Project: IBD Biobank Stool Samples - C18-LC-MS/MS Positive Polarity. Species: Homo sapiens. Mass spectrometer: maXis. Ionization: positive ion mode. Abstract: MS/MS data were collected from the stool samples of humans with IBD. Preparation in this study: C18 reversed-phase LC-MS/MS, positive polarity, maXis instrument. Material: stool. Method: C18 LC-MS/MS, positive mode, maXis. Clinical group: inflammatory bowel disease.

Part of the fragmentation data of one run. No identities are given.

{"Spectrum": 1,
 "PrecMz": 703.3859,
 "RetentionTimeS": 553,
 "data": [[259.0645, 14], [277.1318, 16], [277.8404, 15], [354.0527, 14], [357.1444, 19], [360.1830, 21], [371.0452, 14], [371.1792, 15], [407.1109, 16], [431.1753, 17], [484.1284, 15], [489.2415, 16], [541.3305, 22], [703.3873, 100]]}

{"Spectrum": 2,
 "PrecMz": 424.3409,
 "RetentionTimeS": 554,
 "data": [[105.0677, 18], [123.0779, 19], [144.1023, 30], [145.1118, 18], [149.0948, 21], [154.1296, 20], [163.1542, 19], [264.8811, 16], [297.1666, 15], [304.0627, 16], [329.1971, 16], [331.2149, 15], [339.2096, 18], [424.3412, 100]]}

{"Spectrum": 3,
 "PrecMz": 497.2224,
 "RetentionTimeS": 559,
 "data": [[184.0720, 12], [276.1223, 10], [278.1324, 53], [279.1348, 16], [304.1122, 15], [332.1789, 13], [360.1752, 13], [376.1706, 9], [378.1861, 100], [379.1898, 33], [386.1526, 11], [404.1655, 96], [405.1689, 14], [497.2243, 27]]}

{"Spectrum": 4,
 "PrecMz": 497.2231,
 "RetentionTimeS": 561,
 "data": [[120.0429, 12], [278.1346, 27], [304.1130, 32], [320.1424, 18], [338.1520, 41], [360.1760, 18], [378.1858, 100], [379.1897, 36], [380.2005, 49], [404.1649, 83], [405.1677, 18], [406.1792, 22], [407.1878, 14], [497.2219, 34]]}

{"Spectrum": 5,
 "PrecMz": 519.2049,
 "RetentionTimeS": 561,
 "data": [[104.1043, 25], [165.0897, 14], [184.0718, 40], [219.0513, 16], [249.1036, 15], [249.1454, 15], [325.0611, 15], [357.2280, 15], [428.1538, 19], [438.2167, 16], [450.1770, 15], [498.2920, 15], [517.3500, 20], [519.2014, 100]]}

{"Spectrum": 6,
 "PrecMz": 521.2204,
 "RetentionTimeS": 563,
 "data": [[104.1062, 11], [124.9981, 6], [166.0587, 7], [184.0725, 42], [185.0792, 6], [271.2143, 4], [359.2461, 9], [385.1710, 6], [426.1466, 5], [428.1664, 5], [447.1792, 4], [504.3371, 5], [519.2119, 10], [521.2194, 100]]}

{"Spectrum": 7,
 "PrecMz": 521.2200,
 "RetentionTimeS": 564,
 "data": [[104.1064, 25], [124.9980, 9], [184.0724, 84], [215.9993, 7], [323.2165, 10], [327.2003, 6], [328.1095, 7], [341.2391, 8], [428.1645, 8], [443.9608, 6], [505.3389, 7], [519.2096, 8], [519.3297, 9], [521.2209, 100]]}

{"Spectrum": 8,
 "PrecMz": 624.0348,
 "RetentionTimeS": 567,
 "data": [[393.9698, 3], [413.9760, 3], [415.9713, 2], [455.9852, 4], [475.9915, 4], [477.9885, 5], [540.0051, 11], [558.0170, 5], [622.0292, 100], [624.0319, 3]]}

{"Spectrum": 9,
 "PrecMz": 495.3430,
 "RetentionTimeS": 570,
 "data": [[231.2398, 11], [238.1026, 22], [239.1901, 11], [264.0867, 11], [298.9720, 13], [306.1261, 10], [320.1443, 25], [323.1286, 9], [338.1555, 53], [341.1934, 13], [346.1243, 9], [362.1912, 9], [380.2033, 100], [406.1815, 46]]}

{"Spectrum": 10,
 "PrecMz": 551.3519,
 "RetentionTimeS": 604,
 "data": [[143.0631, 9], [181.0498, 10], [201.1683, 9], [295.1075, 9], [301.1425, 11], [321.2339, 9], [365.2442, 9], [372.1562, 10], [396.9756, 10], [401.1927, 10], [431.2207, 13], [440.9042, 10], [456.4485, 12], [551.3535, 100]]}

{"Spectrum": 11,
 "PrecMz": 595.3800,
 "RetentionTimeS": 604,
 "data": [[182.0300, 12], [193.0230, 11], [242.8714, 14], [301.1367, 32], [319.1178, 17], [319.2231, 39], [320.2280, 14], [321.2041, 15], [321.2339, 12], [346.1843, 11], [352.3080, 11], [420.1396, 11], [514.1451, 15], [595.3819, 100]]}

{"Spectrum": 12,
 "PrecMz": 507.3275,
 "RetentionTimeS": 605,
 "data": [[131.0809, 11], [200.1075, 15], [204.0201, 11], [275.1564, 12], [289.2432, 11], [312.9831, 12], [332.9460, 12], [333.1888, 11], [383.1690, 13], [400.9697, 12], [404.0844, 12], [421.2221, 24], [459.4303, 14], [507.3285, 100]]}

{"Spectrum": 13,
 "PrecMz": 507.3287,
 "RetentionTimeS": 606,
 "data": [[138.0531, 9], [146.0696, 8], [149.1268, 8], [244.1712, 10], [274.9356, 9], [310.0117, 9], [312.9972, 9], [326.0684, 10], [337.2137, 8], [393.0408, 8], [418.1635, 9], [435.1530, 13], [487.3658, 10], [507.3299, 100]]}

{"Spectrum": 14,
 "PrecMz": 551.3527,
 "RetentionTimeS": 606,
 "data": [[130.0928, 14], [167.0414, 16], [168.0629, 14], [177.1130, 13], [204.1139, 12], [248.2100, 13], [301.1431, 16], [314.1139, 15], [325.0715, 14], [327.2649, 13], [355.1170, 13], [371.1600, 14], [439.1072, 12], [551.3526, 100]]}

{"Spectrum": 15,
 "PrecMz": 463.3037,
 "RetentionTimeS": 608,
 "data": [[183.0425, 13], [186.0831, 9], [240.1100, 10], [266.8940, 11], [272.9649, 11], [280.1312, 10], [310.0747, 9], [337.2686, 9], [339.2170, 10], [379.1100, 11], [395.1402, 10], [409.2111, 11], [460.2189, 11], [463.3020, 100]]}

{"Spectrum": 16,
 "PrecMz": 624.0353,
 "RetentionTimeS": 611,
 "data": [[393.9709, 4], [413.9800, 2], [455.9859, 3], [475.9920, 2], [477.9888, 5], [540.0057, 13], [541.0067, 2], [558.0165, 4], [622.0293, 100], [624.0358, 3]]}

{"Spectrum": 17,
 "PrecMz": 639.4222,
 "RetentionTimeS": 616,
 "data": [[315.1925, 5], [319.1944, 5], [321.1781, 37], [322.1804, 9], [324.2229, 5], [339.1873, 85], [340.1904, 17], [343.2015, 6], [346.2379, 7], [357.1943, 100], [358.1979, 23], [375.2021, 43], [376.2086, 14], [639.4197, 24]]}

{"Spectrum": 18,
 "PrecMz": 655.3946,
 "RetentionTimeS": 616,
 "data": [[184.9952, 4], [195.0503, 4], [299.0907, 4], [335.1467, 8], [337.1493, 60], [338.1502, 15], [339.1537, 6], [353.1616, 15], [355.1576, 100], [356.1604, 19], [357.1595, 9], [373.1661, 6], [374.1721, 5], [655.3922, 4]]}

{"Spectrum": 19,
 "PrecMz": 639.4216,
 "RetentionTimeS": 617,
 "data": [[319.1877, 8], [321.1774, 17], [322.1833, 9], [337.1497, 9], [338.1536, 7], [339.1858, 87], [340.1925, 15], [355.1796, 9], [357.1944, 100], [357.2524, 7], [358.1985, 26], [375.2028, 30], [376.2045, 12], [639.4227, 25]]}

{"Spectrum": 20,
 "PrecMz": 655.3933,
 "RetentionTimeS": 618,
 "data": [[174.9646, 6], [299.0838, 10], [335.1396, 9], [336.1427, 9], [337.1485, 100], [338.1497, 14], [339.1523, 6], [339.1830, 10], [353.1436, 11], [355.1571, 75], [356.1606, 33], [357.1571, 9], [371.1481, 8], [373.1646, 9]]}

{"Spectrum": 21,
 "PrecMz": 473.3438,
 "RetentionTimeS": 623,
 "data": [[127.9659, 8], [131.9288, 10], [140.0690, 9], [161.1369, 8], [256.2248, 9], [327.2289, 8], [339.2186, 20], [341.2408, 9], [357.2257, 18], [361.2108, 8], [369.2591, 9], [375.2492, 9], [402.1966, 9], [473.3433, 100]]}

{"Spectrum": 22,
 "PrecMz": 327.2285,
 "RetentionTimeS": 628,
 "data": [[54.9431, 8], [145.0624, 12], [154.1297, 8], [160.1218, 8], [176.9967, 8], [184.2142, 8], [186.2216, 14], [187.1177, 11], [188.9029, 9], [210.1241, 10], [211.1020, 9], [250.0895, 8], [310.3059, 8], [327.2283, 100]]}

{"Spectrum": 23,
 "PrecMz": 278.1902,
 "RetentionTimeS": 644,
 "data": [[93.0374, 9], [103.0577, 13], [121.0290, 19], [149.0228, 100], [179.1560, 9], [196.9618, 9], [206.0982, 10], [210.0579, 9], [218.8395, 10], [235.1311, 9], [236.1432, 10], [249.1444, 12], [267.1671, 10], [278.1877, 12]]}

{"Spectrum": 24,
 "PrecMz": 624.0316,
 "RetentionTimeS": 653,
 "data": [[331.9547, 3], [373.9618, 2], [393.9688, 4], [415.9722, 3], [455.9876, 5], [457.9823, 2], [475.9930, 3], [477.9886, 8], [540.0065, 17], [541.0079, 3], [558.0204, 5], [622.0282, 100]]}

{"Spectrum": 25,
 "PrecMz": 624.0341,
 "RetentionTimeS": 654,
 "data": [[393.9700, 4], [413.9749, 3], [415.9741, 2], [455.9867, 3], [475.9927, 4], [477.9909, 4], [540.0056, 14], [541.0049, 3], [558.0168, 6], [622.0287, 100], [624.0363, 3]]}

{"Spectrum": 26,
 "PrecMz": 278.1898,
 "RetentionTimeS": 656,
 "data": [[96.0893, 8], [122.0327, 9], [123.1154, 17], [134.9413, 13], [149.0226, 100], [150.0239, 12], [186.1303, 8], [192.0917, 9], [218.9834, 9], [219.1129, 8], [233.1327, 8], [234.1274, 9], [249.1606, 9], [275.1532, 10]]}

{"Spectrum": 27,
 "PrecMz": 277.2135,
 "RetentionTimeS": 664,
 "data": [[121.0278, 13], [149.0222, 100], [150.0288, 10], [193.9673, 12], [201.1656, 7], [202.0773, 7], [222.1274, 8], [233.1338, 9], [234.1280, 12], [235.1305, 7], [249.1532, 8], [258.2654, 7], [263.1631, 12], [275.2077, 7]]}

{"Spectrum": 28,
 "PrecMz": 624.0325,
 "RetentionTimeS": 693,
 "data": [[329.9608, 2], [331.9537, 6], [333.9510, 2], [351.9596, 2], [393.9706, 4], [413.9759, 2], [415.9710, 3], [455.9868, 4], [475.9926, 5], [477.9867, 8], [540.0051, 19], [558.0156, 5], [622.0284, 100], [624.0360, 3]]}

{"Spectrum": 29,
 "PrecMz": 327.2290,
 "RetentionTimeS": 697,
 "data": [[95.0894, 18], [97.1005, 17], [108.0905, 19], [135.0107, 16], [138.1374, 19], [149.1343, 21], [157.1178, 18], [159.1224, 17], [172.0002, 20], [179.0520, 17], [185.0111, 17], [219.0807, 16], [285.9972, 17], [327.2277, 100]]}

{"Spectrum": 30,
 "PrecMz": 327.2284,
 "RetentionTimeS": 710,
 "data": [[134.8882, 11], [139.0405, 10], [143.0155, 12], [145.0696, 10], [155.0862, 10], [211.0615, 10], [229.0715, 11], [233.9012, 15], [243.8793, 13], [263.9342, 11], [265.0494, 11], [285.2794, 16], [325.2058, 18], [327.2313, 100]]}

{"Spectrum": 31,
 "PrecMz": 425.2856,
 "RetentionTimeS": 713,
 "data": [[120.0781, 9], [122.0963, 9], [138.9819, 10], [165.0160, 10], [166.0948, 11], [170.9790, 11], [176.0960, 10], [187.0170, 9], [231.0945, 10], [267.1115, 9], [301.1409, 10], [326.6754, 10], [355.1926, 14], [425.2833, 100]]}

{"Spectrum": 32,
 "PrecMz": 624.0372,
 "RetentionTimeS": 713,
 "data": [[289.9454, 3], [331.9552, 3], [351.9617, 3], [393.9709, 5], [415.9691, 4], [416.9554, 2], [455.9856, 3], [475.9912, 5], [477.9890, 6], [540.0063, 15], [558.0150, 4], [622.0287, 100]]}

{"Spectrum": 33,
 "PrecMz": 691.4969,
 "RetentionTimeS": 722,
 "data": [[136.0729, 12], [184.0743, 10], [214.0029, 12], [280.1313, 12], [294.2444, 10], [319.1711, 10], [331.1856, 11], [348.0976, 10], [355.0672, 10], [377.1158, 10], [397.9032, 10], [409.3199, 10], [573.7505, 12], [691.4988, 100]]}

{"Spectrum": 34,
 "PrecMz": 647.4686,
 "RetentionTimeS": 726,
 "data": [[138.0626, 7], [180.0614, 8], [216.9612, 8], [262.0610, 7], [306.2431, 9], [315.8307, 7], [327.2300, 14], [339.2899, 8], [343.2336, 10], [435.1131, 8], [492.2881, 8], [555.0125, 8], [561.3052, 9], [647.4688, 100]]}

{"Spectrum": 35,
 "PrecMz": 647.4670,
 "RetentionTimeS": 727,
 "data": [[157.0230, 11], [166.0923, 12], [189.0422, 11], [195.1165, 9], [241.0720, 9], [261.0391, 9], [327.1752, 9], [347.1746, 10], [350.2517, 9], [351.2569, 9], [502.5159, 10], [505.4566, 10], [612.9151, 11], [647.4715, 100]]}

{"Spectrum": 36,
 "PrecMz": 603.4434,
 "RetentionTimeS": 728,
 "data": [[140.0667, 8], [170.0401, 8], [175.0978, 8], [194.9943, 7], [206.0553, 8], [219.0364, 7], [285.8357, 7], [289.1926, 7], [325.2429, 7], [327.2268, 7], [352.8942, 7], [355.1307, 8], [397.2689, 7], [603.4452, 100]]}

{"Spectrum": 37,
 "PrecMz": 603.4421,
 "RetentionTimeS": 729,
 "data": [[217.0436, 10], [244.2583, 11], [257.0912, 10], [259.0902, 15], [299.0133, 10], [299.1886, 10], [301.1447, 10], [303.1971, 10], [328.9791, 12], [345.1983, 10], [368.0687, 11], [463.4529, 13], [509.1190, 10], [603.4461, 100]]}

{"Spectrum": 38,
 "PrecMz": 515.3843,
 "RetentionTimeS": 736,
 "data": [[68.8990, 17], [142.9428, 12], [158.9702, 14], [170.0616, 15], [188.9364, 13], [209.0859, 14], [293.0219, 12], [315.1499, 12], [327.2257, 12], [336.0761, 12], [353.2379, 13], [450.2311, 15], [513.3831, 14], [515.3824, 100]]}

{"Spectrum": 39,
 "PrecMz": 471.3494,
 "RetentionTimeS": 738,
 "data": [[123.1141, 6], [140.0640, 11], [151.0659, 6], [159.0977, 9], [172.9858, 6], [193.1112, 6], [199.1379, 6], [215.0273, 7], [251.0428, 10], [284.0827, 6], [316.3839, 7], [358.3643, 7], [469.3140, 6], [471.3510, 100]]}

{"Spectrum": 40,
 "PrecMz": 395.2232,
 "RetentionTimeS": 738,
 "data": [[115.9589, 41], [116.9662, 47], [130.9952, 40], [158.9872, 75], [170.9898, 100], [172.9849, 41], [173.0060, 74], [174.9824, 93], [184.9801, 35], [189.0010, 61], [198.9971, 34], [313.1564, 57], [331.1725, 41], [347.1790, 43]]}

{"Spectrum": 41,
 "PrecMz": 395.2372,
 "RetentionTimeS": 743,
 "data": [[116.9752, 33], [143.0030, 33], [158.9986, 54], [171.0023, 31], [173.0153, 43], [174.9943, 100], [177.0080, 46], [184.9908, 35], [185.0167, 46], [186.9875, 26], [189.0107, 78], [199.0056, 40], [313.1766, 26], [329.1818, 31]]}

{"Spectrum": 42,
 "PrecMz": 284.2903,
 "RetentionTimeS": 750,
 "data": [[102.0888, 14], [119.0824, 14], [139.1094, 15], [139.8393, 13], [145.1014, 28], [159.1129, 15], [171.1181, 13], [207.1643, 14], [210.8819, 28], [211.8807, 14], [225.0881, 16], [228.8901, 22], [238.8753, 13], [284.2896, 100]]}

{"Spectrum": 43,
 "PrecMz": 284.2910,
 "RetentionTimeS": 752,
 "data": [[105.0665, 17], [107.0845, 26], [115.9626, 17], [159.1173, 20], [177.1665, 17], [186.1839, 20], [187.1527, 20], [202.8719, 19], [210.8819, 21], [215.8847, 16], [225.1626, 20], [227.1744, 16], [238.8717, 16], [284.2910, 100]]}

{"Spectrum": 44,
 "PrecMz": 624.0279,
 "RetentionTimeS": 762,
 "data": [[247.9275, 3], [269.9344, 2], [331.9536, 4], [393.9634, 3], [413.9750, 3], [415.9665, 3], [455.9825, 4], [475.9888, 5], [477.9893, 4], [540.0018, 16], [541.0004, 3], [558.0082, 8], [622.0226, 100], [624.0211, 3]]}

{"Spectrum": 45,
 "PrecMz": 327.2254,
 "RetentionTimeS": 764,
 "data": [[96.0905, 8], [135.1273, 8], [141.0717, 8], [152.1335, 8], [157.0939, 9], [178.1686, 8], [235.8936, 15], [242.2441, 10], [243.8793, 11], [244.0790, 10], [267.2620, 8], [284.2948, 8], [325.3018, 8], [327.2270, 100]]}

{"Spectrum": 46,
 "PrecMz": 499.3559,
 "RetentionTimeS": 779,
 "data": [[125.0607, 10], [158.9656, 10], [184.8884, 11], [190.8938, 12], [284.8127, 15], [285.9644, 11], [338.9984, 10], [343.2239, 10], [343.2902, 12], [349.0818, 10], [443.7980, 12], [481.4735, 12], [496.4657, 11], [499.3549, 100]]}

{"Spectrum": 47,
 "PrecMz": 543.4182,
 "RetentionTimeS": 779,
 "data": [[97.0986, 10], [128.0661, 11], [167.0145, 10], [180.0468, 12], [181.0805, 10], [202.2480, 11], [209.9294, 11], [262.0496, 15], [270.9305, 10], [302.0776, 10], [326.9892, 11], [330.8173, 11], [423.0750, 11], [543.4161, 100]]}

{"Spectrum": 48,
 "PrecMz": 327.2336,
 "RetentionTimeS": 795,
 "data": [[97.0989, 9], [110.1122, 9], [148.9762, 9], [163.1140, 9], [165.1135, 9], [173.1594, 9], [212.2301, 9], [220.8881, 10], [243.9016, 10], [253.2814, 9], [285.2815, 9], [286.2804, 9], [325.2198, 16], [327.2333, 100]]}

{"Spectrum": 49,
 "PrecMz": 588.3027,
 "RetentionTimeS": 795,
 "data": [[229.1367, 2], [273.1272, 3], [288.1497, 26], [289.1538, 6], [299.1455, 7], [300.1528, 3], [301.1580, 100], [302.1627, 15], [303.1611, 4], [464.2193, 2], [515.2704, 2], [516.2662, 2], [588.3015, 4]]}

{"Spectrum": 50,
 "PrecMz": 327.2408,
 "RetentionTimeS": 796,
 "data": [[121.1095, 8], [148.0902, 8], [186.2269, 14], [192.8808, 8], [205.0737, 7], [215.8947, 9], [220.8763, 10], [243.8943, 14], [251.9233, 10], [256.2687, 8], [282.2934, 8], [285.2886, 10], [325.2210, 13], [327.2403, 100]]}

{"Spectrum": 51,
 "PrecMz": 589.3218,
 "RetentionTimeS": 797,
 "data": [[273.1346, 5], [273.1671, 4], [274.1706, 2], [288.1570, 21], [289.1568, 6], [299.1476, 5], [300.1526, 3], [301.1645, 100], [302.1684, 21], [589.3206, 3]]}

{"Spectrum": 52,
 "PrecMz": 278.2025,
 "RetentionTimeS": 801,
 "data": [[107.0892, 8], [121.0379, 10], [133.1165, 7], [149.0301, 100], [150.0335, 17], [158.1007, 7], [177.1213, 7], [200.1533, 9], [232.1430, 7], [233.1405, 7], [234.1395, 17], [235.1386, 9], [249.1602, 9], [278.2026, 23]]}

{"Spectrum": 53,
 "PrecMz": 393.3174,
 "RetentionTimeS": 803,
 "data": [[107.0526, 10], [149.0305, 100], [150.0347, 14], [159.0008, 11], [173.0233, 9], [174.9968, 19], [179.0611, 9], [189.0981, 12], [199.0089, 10], [201.0544, 9], [223.1083, 8], [391.2774, 9], [391.3349, 12], [393.3174, 44]]}

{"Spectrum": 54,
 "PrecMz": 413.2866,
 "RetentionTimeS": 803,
 "data": [[133.9409, 10], [171.0142, 16], [189.0248, 16], [205.2076, 10], [276.1604, 11], [284.2290, 10], [301.1552, 47], [302.1587, 22], [357.1556, 11], [367.1581, 11], [410.4938, 10], [411.3234, 12], [411.4947, 13], [413.2842, 100]]}

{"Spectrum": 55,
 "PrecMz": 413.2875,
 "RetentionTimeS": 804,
 "data": [[101.0735, 5], [171.0152, 11], [175.1174, 5], [177.1196, 6], [184.9097, 6], [189.0262, 49], [298.2935, 7], [301.1547, 54], [302.1598, 10], [341.0788, 6], [362.7906, 7], [394.3156, 6], [410.4898, 9], [413.2860, 100]]}

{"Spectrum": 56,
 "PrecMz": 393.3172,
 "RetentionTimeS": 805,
 "data": [[121.0348, 3], [149.0307, 100], [150.0338, 12], [175.1595, 3], [189.0138, 2], [393.3133, 10]]}

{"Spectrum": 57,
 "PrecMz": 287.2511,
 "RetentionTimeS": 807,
 "data": [[95.0937, 25], [107.0934, 23], [123.1243, 25], [135.1034, 30], [164.1269, 21], [168.9891, 25], [192.8833, 31], [196.9842, 24], [206.9815, 39], [210.8948, 23], [215.9005, 25], [216.9045, 21], [233.9079, 25], [287.2484, 100]]}

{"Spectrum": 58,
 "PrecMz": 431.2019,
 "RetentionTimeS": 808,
 "data": [[141.0079, 7], [157.8252, 6], [179.0172, 6], [182.9025, 6], [184.8975, 7], [259.1402, 6], [267.1010, 8], [277.0352, 5], [413.7428, 6], [416.1766, 10], [429.3464, 10], [429.3900, 6], [429.4435, 6], [431.2027, 100]]}

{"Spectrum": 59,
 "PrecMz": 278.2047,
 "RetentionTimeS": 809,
 "data": [[145.0819, 10], [149.0319, 100], [172.1192, 9], [186.1472, 19], [197.1460, 10], [205.1123, 14], [207.1148, 13], [234.1417, 31], [235.1423, 18], [236.1515, 11], [252.1482, 9], [261.1505, 11], [262.1740, 11], [278.2053, 17]]}

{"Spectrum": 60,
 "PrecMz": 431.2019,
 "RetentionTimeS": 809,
 "data": [[105.0714, 6], [121.9844, 6], [179.1442, 7], [213.9213, 6], [215.0013, 6], [265.0832, 6], [319.1633, 6], [352.2637, 7], [373.4430, 6], [388.1421, 8], [416.1725, 10], [428.3716, 8], [429.2772, 6], [431.2024, 100]]}
